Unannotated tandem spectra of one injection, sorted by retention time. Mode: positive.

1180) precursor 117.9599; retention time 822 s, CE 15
Dominant (>20%): 75.4676 / 76.7160 / 80.0618 / 96.6088 | Intermediate (5-20%): 76.6570

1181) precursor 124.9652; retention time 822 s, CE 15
Dominant (>20%): 50.7161 / 53.7289 / 62.4481 / 93.4526 / 117.1809

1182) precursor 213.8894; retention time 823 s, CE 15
Dominant (>20%): 90.9033 / 91.9052 / 131.9305 / 133.9273 / 135.0571 / 143.9200 | Intermediate (5-20%): 59.9365 / 60.9192 / 90.9145 / 92.9000 / 93.0012 / 96.9605 / 129.9927 / 130.9038 / 131.9887 / 132.9370 / 134.1709 / 141.9602 / 149.9385 / 168.2138 / 169.8695 / 171.9404 / 203.9911

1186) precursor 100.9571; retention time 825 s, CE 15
Dominant (>20%): 62.6285 / 66.7668 / 85.6289

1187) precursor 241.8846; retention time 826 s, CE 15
Dominant (>20%): 109.9726 / 146.0865 / 150.9626 / 151.8650 / 156.8909 / 158.9987 / 161.9168 / 172.8587 / 172.8645 / 185.8522 / 185.9294 / 186.8607 / 192.8930 / 199.0779 / 199.8352 / 200.0580 / 202.0407 / 202.0702 / 214.8613 / 228.0449 / 228.1345 / 237.9323

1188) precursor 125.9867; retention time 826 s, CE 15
Dominant (>20%): 115.3132

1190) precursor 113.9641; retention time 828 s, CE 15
Dominant (>20%): 50.9994 / 53.9748 / 60.9115 / 62.9964 / 75.9142 / 76.0564 / 79.0792 / 83.0865 / 86.0931 / 90.8637 / 90.9251 / 91.1251 / 99.0376 / 100.9236 / 101.0180 / 103.0760 / 107.0405

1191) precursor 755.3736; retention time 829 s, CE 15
Dominant (>20%): 98.1276 / 134.0436 / 158.0678 / 195.0767 / 221.0806 / 280.1243 / 306.1458 / 334.1797 / 346.1485 / 388.6802 / 426.7087 / 442.1599 / 501.7503 / 503.1070 / 507.6647 / 523.2966 / 531.7245 / 538.2397 / 564.2965 / 573.5916 / 592.1382 / 623.6515 / 626.6031 / 660.7314 / 679.0179 / 679.6102 / 681.3675 / 712.0278 / 712.3239 / 739.2405 / 740.4153 / 742.9698 / 746.6086 / 747.1122 / 747.3743 / 748.2347

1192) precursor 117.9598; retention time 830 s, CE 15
Dominant (>20%): 81.9605

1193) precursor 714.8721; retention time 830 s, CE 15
Dominant (>20%): 86.0979 / 152.0910 / 159.8961 / 170.0570 / 268.1283 / 294.1671 / 332.7689 / 375.1526 / 423.0322 / 429.6920 / 466.7682 / 472.7231 / 484.2298 / 513.2857 / 523.1565 / 532.7526 / 537.1215 / 541.6984 / 548.7783 / 556.7983 / 579.8836 / 582.6099 / 594.6043 / 610.7461 / 620.8276 / 626.5937 / 627.4834 / 643.3690 / 654.6348 / 655.5889 / 666.9248 / 670.5843 / 678.1327 / 679.3619 / 694.7984 / 704.2791

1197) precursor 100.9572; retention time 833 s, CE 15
Dominant (>20%): 59.7916 / 81.5568 / 84.1649 / 85.6168

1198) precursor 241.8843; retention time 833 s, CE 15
Dominant (>20%): 92.9653 / 111.9733 / 129.9032 / 133.0074 / 140.9617 / 141.0945 / 143.9200 / 151.8684 / 160.9915 / 161.8699 / 162.9186 / 164.9065 / 164.9726 / 173.8630 / 174.8952 / 177.9017 / 192.8907 / 194.9104 / 216.7802

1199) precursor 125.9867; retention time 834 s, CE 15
Dominant (>20%): 84.9590

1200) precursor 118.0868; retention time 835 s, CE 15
Dominant (>20%): 74.0969 / 98.4501 / 98.4732

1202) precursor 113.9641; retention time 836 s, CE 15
Dominant (>20%): 50.9993 / 55.0013 / 63.0811 / 64.9029 / 65.0345 / 73.0416 / 82.0866 / 88.1202 / 91.9356 / 94.8780 / 98.9622 / 101.1147 / 105.9730 / 106.9277 / 111.9166

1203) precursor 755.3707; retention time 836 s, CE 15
Dominant (>20%): 185.9636 / 187.1492 / 199.1778 / 205.0782 / 207.1997 / 241.0831 / 345.9242 / 371.1495 / 400.1562 / 412.0057 / 428.0065 / 432.8984 / 450.2250 / 527.2788 / 533.8794 / 544.5357 / 555.6923 / 559.6235 / 562.6800 / 576.3426 / 596.5857 / 609.1608 / 648.3651 / 660.4919 / 665.0742 / 674.0013 / 675.1480 / 697.3135 / 702.0392 / 704.3427 / 723.2220 / 723.6956 / 730.6755 / 737.1422 / 744.0967 / 746.6093

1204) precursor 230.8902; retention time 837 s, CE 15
Dominant (>20%): 130.8987 / 132.9041 / 134.8946 / 150.9155 | Intermediate (5-20%): 76.0430 / 84.8682 / 84.9382 / 109.9566 / 122.9697 / 129.9110 / 135.8998 / 148.8988 / 148.9107 / 150.9073 / 151.0110 / 151.0347 / 151.9062 / 152.9056 / 156.0785 / 159.0765 / 161.1021 / 161.9801 / 167.1315 / 173.9034 / 173.9341 / 175.9213 / 191.9438 / 206.8489 / 219.8245

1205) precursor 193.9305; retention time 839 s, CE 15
Dominant (>20%): 78.0413 / 113.9651 / 115.9699 / 124.9675 / 135.0421 | Intermediate (5-20%): 68.9432 / 92.9674 / 110.9704 / 114.9339 / 114.9648 / 118.9195 / 120.9508 / 124.9058 / 131.9778 / 134.8918 / 138.9634 / 154.9055 / 178.0637

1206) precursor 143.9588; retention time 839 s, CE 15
Dominant (>20%): 60.9866 / 101.0200 / 104.0077 / 104.9553

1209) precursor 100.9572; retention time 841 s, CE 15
Dominant (>20%): 59.0546

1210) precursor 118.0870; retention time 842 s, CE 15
Dominant (>20%): 118.0853 | Intermediate (5-20%): 88.8158

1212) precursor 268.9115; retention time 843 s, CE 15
Dominant (>20%): 112.9002 / 113.9647 / 146.9103 / 156.8926 / 158.9001 / 160.0737 / 165.8999 / 180.9418 / 182.9331 / 184.8612 / 184.9453 / 186.8793 / 189.9897 / 191.0051 / 195.9110 / 198.9311 / 199.0859 / 199.8816 / 200.9286 / 213.8793 / 214.8297 / 216.9443 / 226.8736 / 226.9245 / 227.9029 / 248.8306

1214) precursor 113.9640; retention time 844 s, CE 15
Dominant (>20%): 59.9635 / 71.0282 / 75.0978 / 78.9030 / 83.9325 / 94.9545 / 101.9351

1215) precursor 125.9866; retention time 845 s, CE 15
Dominant (>20%): 84.7044 | Intermediate (5-20%): 115.9177

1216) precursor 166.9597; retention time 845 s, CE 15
Dominant (>20%): 84.9600 / 128.0636 / 164.0149 | Intermediate (5-20%): 72.0796 / 101.9630 / 106.9616

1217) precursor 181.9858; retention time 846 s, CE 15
Dominant (>20%): 56.9443 / 95.9743 / 97.9688 / 98.9622 / 102.9643 / 114.1134 / 138.9674 / 140.9595 / 142.9618 | Intermediate (5-20%): 71.9830 / 74.9523 / 97.9390 / 98.9680 / 98.9723 / 100.9586 / 101.9580 / 162.9018

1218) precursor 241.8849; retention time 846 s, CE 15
Dominant (>20%): 76.9443 / 111.0051 / 115.8500 / 120.9512 / 128.9756 / 133.9039 / 134.8946 / 135.0108 / 139.8679 / 140.8745 / 149.9092 / 150.9116 / 151.9185 / 155.8604 / 156.8917 / 184.8484 / 184.8852 / 189.8764 / 201.8679 / 213.8866

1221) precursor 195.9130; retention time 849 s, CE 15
Dominant (>20%): 60.9884 / 72.9389 / 74.9389 / 89.9391 / 100.9686 / 113.9650 / 113.9907 / 118.9208 / 120.9546 / 126.9003 / 128.0021 / 136.9312 / 137.8207 / 138.9666 / 139.1156 / 139.1427 / 140.9600 / 158.9697 / 160.8346

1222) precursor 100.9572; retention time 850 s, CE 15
Dominant (>20%): 54.5442 / 62.2896 / 68.0877 / 96.2691

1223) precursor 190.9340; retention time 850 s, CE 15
Dominant (>20%): 70.9429 / 80.0501 / 107.0479 / 107.0875 / 131.8962 / 133.9041 / 134.8935 / 152.0605 / 179.0730 / 185.1739

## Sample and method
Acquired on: Waters SYNAPT G2-S
